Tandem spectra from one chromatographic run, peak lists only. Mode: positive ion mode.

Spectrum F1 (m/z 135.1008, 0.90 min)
m/z | 86.0899 | 89.0569 | 91.0472 | 107.0725 | 117.0927 | 118.0639 | 135.1005
abundance | 28 | 49 | 33 | 19 | 53 | 28 | 100

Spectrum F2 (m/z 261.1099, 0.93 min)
m/z | 100.0853 | 116.9158 | 125.0954 | 128.1375 | 143.0011 | 143.1033 | 166.0610 | 177.0157 | 198.0117 | 201.1176 | 201.1653 | 207.1339 | 209.1458 | 217.0684 | 219.9481 | 225.1467 | 233.0618 | 242.1944 | 245.1019 | 245.1379 | 245.1859 | 261.1109
abundance | 17 | 18 | 12 | 13 | 14 | 12 | 16 | 13 | 19 | 15 | 15 | 16 | 17 | 14 | 16 | 40 | 16 | 21 | 16 | 14 | 16 | 100

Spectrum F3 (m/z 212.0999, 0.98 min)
m/z | 76.0583 | 87.0443 | 94.9154 | 101.0602 | 105.0332 | 106.0371 | 107.0838 | 121.0662 | 137.0617 | 149.0598 | 150.0616 | 151.0366 | 153.0589 | 153.0900 | 153.1106 | 162.9632 | 165.0832 | 167.0676 | 168.0627 | 177.1719 | 182.9442 | 195.1232
abundance | 7 | 8 | 7 | 7 | 64 | 8 | 8 | 7 | 7 | 100 | 26 | 7 | 7 | 11 | 7 | 7 | 7 | 15 | 9 | 7 | 7 | 12

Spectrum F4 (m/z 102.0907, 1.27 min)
m/z | 78.9617 | 79.0156 | 84.9611 | 88.0264 | 91.9391 | 97.0402 | 102.0899
abundance | 22 | 86 | 28 | 28 | 16 | 6 | 100

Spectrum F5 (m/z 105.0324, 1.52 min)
m/z | 95.0510 | 105.0320
abundance | 11 | 100

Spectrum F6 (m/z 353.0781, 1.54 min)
m/z | 93.0710 | 103.0746 | 115.1087 | 151.1026 | 178.9997 | 186.8664 | 189.1260 | 191.0115 | 195.0661 | 195.1438 | 221.0966 | 225.1169 | 252.0345 | 257.2910 | 258.0984 | 273.0771 | 313.1104 | 314.0503 | 319.1224 | 325.1844 | 337.2166 | 351.2210
abundance | 39 | 100 | 39 | 41 | 46 | 30 | 41 | 50 | 47 | 42 | 36 | 39 | 38 | 55 | 36 | 41 | 39 | 41 | 51 | 30 | 31 | 31

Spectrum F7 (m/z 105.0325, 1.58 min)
m/z | 92.9004 | 105.0325
abundance | 3 | 100

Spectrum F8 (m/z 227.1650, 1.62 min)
m/z | 99.0518 | 100.0535 | 105.0333 | 109.0978 | 122.1029 | 125.0976 | 149.0607 | 150.0633 | 168.1373 | 169.0511 | 180.0997 | 181.0427 | 183.0678 | 184.9662 | 185.0365 | 185.0744 | 185.1203 | 209.1089 | 211.0971 | 213.0773 | 218.1064 | 227.1659
abundance | 20 | 15 | 35 | 15 | 16 | 14 | 100 | 22 | 16 | 17 | 14 | 18 | 15 | 15 | 18 | 13 | 14 | 20 | 64 | 13 | 14 | 17

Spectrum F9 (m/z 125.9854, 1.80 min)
m/z | 84.9556 | 97.0989 | 99.0004 | 106.0383 | 106.9388 | 115.0298 | 124.0836
abundance | 62 | 87 | 52 | 100 | 59 | 72 | 62

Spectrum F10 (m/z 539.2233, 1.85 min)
m/z | 167.8874 | 182.0847 | 204.0773 | 223.0876 | 225.1091 | 226.1124 | 244.0883 | 253.0864 | 281.1445 | 286.8900 | 309.0746 | 315.9978 | 328.0151 | 336.2424 | 337.1037 | 337.9980 | 338.1083 | 339.1158 | 341.3357 | 383.0940 | 405.0809 | 421.3448
abundance | 6 | 8 | 6 | 5 | 16 | 10 | 6 | 7 | 6 | 6 | 7 | 6 | 8 | 6 | 100 | 5 | 11 | 9 | 6 | 7 | 8 | 6

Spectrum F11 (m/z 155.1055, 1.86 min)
m/z | 95.0845 | 97.0654 | 98.0295 | 98.0590 | 99.0432 | 109.0998 | 113.0172 | 113.9724 | 115.0765 | 119.0078 | 127.0751 | 131.9720 | 131.9982 | 137.0567 | 137.0940 | 139.0772 | 140.0307 | 140.0471 | 155.1051
abundance | 39 | 44 | 44 | 43 | 100 | 33 | 53 | 29 | 59 | 32 | 38 | 48 | 41 | 59 | 36 | 63 | 40 | 37 | 50

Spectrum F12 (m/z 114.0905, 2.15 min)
m/z | 85.0655 | 88.0748 | 97.0597 | 102.9394 | 114.0894
abundance | 10 | 14 | 12 | 1 | 100

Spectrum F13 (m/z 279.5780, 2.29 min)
m/z | 91.0510 | 99.0419 | 112.0852 | 123.0868 | 137.0569 | 153.0247 | 154.0565 | 161.1310 | 172.0287 | 185.0838 | 206.0300 | 220.1043 | 233.1328 | 234.0867 | 243.1605 | 246.1580 | 259.0656 | 260.0724 | 268.0706 | 269.0643 | 273.0276 | 277.0728
abundance | 37 | 38 | 36 | 39 | 41 | 36 | 50 | 36 | 36 | 53 | 36 | 37 | 50 | 36 | 38 | 37 | 100 | 39 | 57 | 65 | 43 | 72

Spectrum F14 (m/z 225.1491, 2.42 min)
m/z | 85.0295 | 101.9956 | 109.1061 | 111.0856 | 119.0816 | 121.8789 | 123.1169 | 133.0988 | 136.9312 | 138.8454 | 151.0731 | 151.1096 | 155.0699 | 161.1183 | 163.0290 | 163.1106 | 165.0915 | 169.0303 | 169.0820 | 181.0538 | 208.0638 | 221.0284
abundance | 30 | 34 | 41 | 30 | 75 | 35 | 100 | 34 | 28 | 38 | 31 | 45 | 59 | 30 | 31 | 40 | 36 | 35 | 29 | 41 | 41 | 30

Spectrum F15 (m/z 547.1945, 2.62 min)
m/z | 86.0604 | 88.1065 | 98.0375 | 163.0723 | 233.0810 | 237.1565 | 288.1812 | 317.0872 | 337.1048 | 337.1525 | 338.1089 | 353.0738 | 365.1307 | 376.1382 | 499.1443 | 545.1994
abundance | 3 | 3 | 3 | 3 | 11 | 4 | 3 | 3 | 100 | 7 | 20 | 3 | 6 | 3 | 4 | 4

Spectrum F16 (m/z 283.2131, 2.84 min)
m/z | 112.0855 | 123.0436 | 123.0796 | 124.0835 | 125.0598 | 149.1297 | 161.1057 | 172.1310 | 183.0965 | 191.9798 | 193.1494 | 194.0788 | 197.0087 | 223.0605 | 225.9318 | 237.1258 | 247.1665 | 251.1248 | 261.1443 | 265.1786 | 267.1758 | 283.2126
abundance | 86 | 20 | 16 | 13 | 14 | 16 | 15 | 43 | 28 | 13 | 16 | 13 | 20 | 15 | 13 | 15 | 18 | 14 | 15 | 17 | 27 | 100

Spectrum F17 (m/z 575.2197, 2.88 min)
m/z | 181.0459 | 183.0597 | 228.0342 | 231.0672 | 233.0848 | 243.1202 | 260.1508 | 261.1100 | 262.1122 | 288.7854 | 337.1036 | 338.1078 | 339.1392 | 351.1898 | 363.1325 | 365.1375 | 366.1404 | 367.1428 | 417.1541 | 438.6571 | 443.1066 | 554.1615
abundance | 27 | 26 | 16 | 15 | 32 | 16 | 26 | 52 | 23 | 15 | 100 | 23 | 17 | 25 | 19 | 91 | 31 | 16 | 35 | 17 | 16 | 17

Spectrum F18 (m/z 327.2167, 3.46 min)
m/z | 83.0479 | 85.0636 | 94.0477 | 99.1150 | 107.0826 | 125.0619 | 125.0943 | 126.1402 | 133.1037 | 149.0927 | 163.0264 | 169.0845 | 173.1280 | 181.0812 | 190.0947 | 209.1530 | 227.1074 | 273.0603 | 293.1754 | 295.1813 | 309.2034 | 310.2042
abundance | 55 | 60 | 67 | 61 | 54 | 81 | 100 | 56 | 64 | 84 | 53 | 56 | 56 | 79 | 57 | 56 | 56 | 57 | 64 | 56 | 69 | 55

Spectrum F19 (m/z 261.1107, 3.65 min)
m/z | 79.0217 | 83.0859 | 84.9573 | 95.0509 | 139.0721 | 143.9964 | 173.1149 | 183.1349 | 189.1312 | 190.1358 | 192.0457 | 195.1352 | 201.0864 | 203.0277 | 204.0402 | 209.1220 | 234.0896 | 237.1042 | 242.1261 | 243.1573 | 247.0694 | 261.1108
abundance | 13 | 10 | 12 | 15 | 11 | 10 | 11 | 17 | 11 | 13 | 11 | 11 | 14 | 14 | 15 | 16 | 14 | 11 | 11 | 11 | 10 | 100

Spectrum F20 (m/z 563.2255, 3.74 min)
m/z | 153.0957 | 163.0773 | 179.1113 | 221.1496 | 231.0853 | 249.1094 | 250.1153 | 251.1287 | 269.1361 | 273.1534 | 337.1048 | 337.1980 | 338.1079 | 351.1302 | 357.1343 | 359.1470 | 365.1411 | 408.8545 | 519.3618 | 560.2694 | 561.2523 | 561.3515
abundance | 5 | 4 | 6 | 4 | 5 | 16 | 6 | 6 | 4 | 4 | 100 | 5 | 19 | 4 | 4 | 4 | 4 | 4 | 4 | 4 | 6 | 4

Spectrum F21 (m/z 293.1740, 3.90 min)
m/z | 89.0739 | 109.0986 | 115.0723 | 118.0599 | 125.0959 | 142.1181 | 149.0617 | 167.1155 | 168.0600 | 171.1251 | 201.1091 | 201.1655 | 209.1194 | 211.0768 | 240.0767 | 241.0664 | 251.1609 | 257.1839 | 273.1853 | 275.0844 | 276.2081 | 293.1696
abundance | 16 | 24 | 16 | 15 | 21 | 18 | 16 | 16 | 18 | 15 | 17 | 16 | 40 | 16 | 18 | 17 | 18 | 21 | 23 | 19 | 18 | 100

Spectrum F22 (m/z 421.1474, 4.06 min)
m/z | 101.0581 | 103.0382 | 147.8554 | 156.1087 | 165.1298 | 181.0935 | 189.1093 | 195.1797 | 206.9498 | 210.1161 | 229.1419 | 261.1145 | 269.1749 | 270.1969 | 278.1890 | 297.7177 | 302.1761 | 355.0485 | 369.2675 | 385.2515 | 419.2425 | 421.1474
abundance | 9 | 9 | 8 | 9 | 9 | 10 | 9 | 9 | 8 | 10 | 21 | 13 | 12 | 12 | 11 | 8 | 9 | 10 | 9 | 9 | 13 | 100

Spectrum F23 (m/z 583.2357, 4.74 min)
m/z | 99.0458 | 148.1166 | 155.1168 | 173.1176 | 177.0923 | 189.1340 | 201.1256 | 211.1519 | 213.1643 | 227.1277 | 250.1663 | 267.1526 | 269.1360 | 295.1508 | 338.1091 | 463.1949 | 523.2155 | 524.2216 | 563.3973 | 581.2570 | 581.3552 | 583.2363
abundance | 17 | 19 | 19 | 17 | 18 | 19 | 19 | 17 | 19 | 30 | 21 | 63 | 28 | 19 | 34 | 24 | 35 | 21 | 23 | 18 | 45 | 100

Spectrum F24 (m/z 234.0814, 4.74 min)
m/z | 101.0581 | 105.0742 | 113.0638 | 113.0913 | 145.8583 | 147.0299 | 157.0316 | 179.1139 | 191.1020 | 196.2254 | 201.1345 | 216.1671 | 217.1034 | 217.1415 | 234.0838
abundance | 22 | 28 | 32 | 24 | 24 | 19 | 41 | 17 | 27 | 22 | 22 | 18 | 32 | 21 | 100

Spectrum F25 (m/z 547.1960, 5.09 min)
m/z | 107.0848 | 111.0416 | 125.0931 | 165.0915 | 217.1064 | 233.0786 | 245.0738 | 251.0602 | 305.1624 | 335.2152 | 337.1042 | 337.2346 | 338.1091 | 339.1109 | 371.2346 | 375.4444 | 422.1245 | 509.3451 | 516.2631 | 528.2792 | 544.4243 | 545.3439
abundance | 5 | 6 | 8 | 9 | 5 | 16 | 5 | 7 | 6 | 7 | 100 | 5 | 24 | 6 | 6 | 5 | 5 | 9 | 6 | 6 | 5 | 10

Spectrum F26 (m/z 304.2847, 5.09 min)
m/z | 107.0745 | 109.0646 | 111.0123 | 146.1033 | 163.1154 | 165.0532 | 178.9996 | 182.1169 | 215.0667 | 227.0777 | 229.0833 | 242.2469 | 254.9970 | 262.0092 | 267.1537 | 283.0309 | 286.1968 | 286.2820 | 289.0321 | 289.1403 | 296.1489 | 304.2871
abundance | 17 | 18 | 21 | 20 | 15 | 17 | 20 | 20 | 19 | 25 | 15 | 22 | 18 | 17 | 17 | 20 | 21 | 30 | 18 | 18 | 20 | 100

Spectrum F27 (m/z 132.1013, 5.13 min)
m/z | 86.0954 | 87.0998 | 113.9618 | 132.1010
abundance | 66 | 17 | 12 | 100

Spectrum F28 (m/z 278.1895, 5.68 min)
m/z | 81.0706 | 91.0510 | 95.0851 | 105.0672 | 109.1017 | 111.0793 | 117.0690 | 140.8341 | 141.0725 | 141.1008 | 155.0934 | 192.0850 | 203.1046 | 211.1114 | 218.1109 | 221.1170 | 232.1684 | 233.1282 | 234.1367 | 235.1676 | 261.2310 | 278.1904
abundance | 36 | 34 | 37 | 30 | 36 | 39 | 38 | 34 | 30 | 38 | 36 | 31 | 34 | 33 | 31 | 40 | 38 | 49 | 48 | 36 | 31 | 100

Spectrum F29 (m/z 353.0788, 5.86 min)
m/z | 91.0566 | 109.0949 | 114.0913 | 121.0988 | 135.0811 | 149.1319 | 161.1283 | 167.1000 | 195.1213 | 203.1013 | 211.1980 | 251.1576 | 259.1818 | 291.2361 | 295.2204 | 313.1824 | 331.1925 | 337.2757 | 351.1225 | 351.2098 | 351.2715 | 353.0785
abundance | 29 | 32 | 32 | 62 | 30 | 32 | 43 | 30 | 34 | 34 | 31 | 42 | 32 | 29 | 30 | 80 | 54 | 37 | 73 | 50 | 35 | 100

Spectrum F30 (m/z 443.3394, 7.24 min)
m/z | 93.0708 | 151.0754 | 183.1143 | 189.1666 | 209.1363 | 225.1643 | 233.0770 | 234.0834 | 251.1842 | 259.0335 | 267.1826 | 282.2820 | 311.1466 | 315.0920 | 379.3334 | 381.3099 | 407.3376 | 425.3461 | 427.3552 | 441.3666 | 441.5216 | 443.3372
abundance | 2 | 2 | 2 | 2 | 2 | 3 | 6 | 2 | 3 | 5 | 4 | 2 | 2 | 2 | 3 | 4 | 2 | 3 | 3 | 3 | 3 | 100

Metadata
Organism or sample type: Homo sapiens
Instrument: maXis
Preparation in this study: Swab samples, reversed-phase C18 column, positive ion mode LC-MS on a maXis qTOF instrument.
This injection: method: C18 column, positive mode, maXis; material: skin swab, navel
Project: Surferbiome Morocco
Tags: surferbiome, americangut
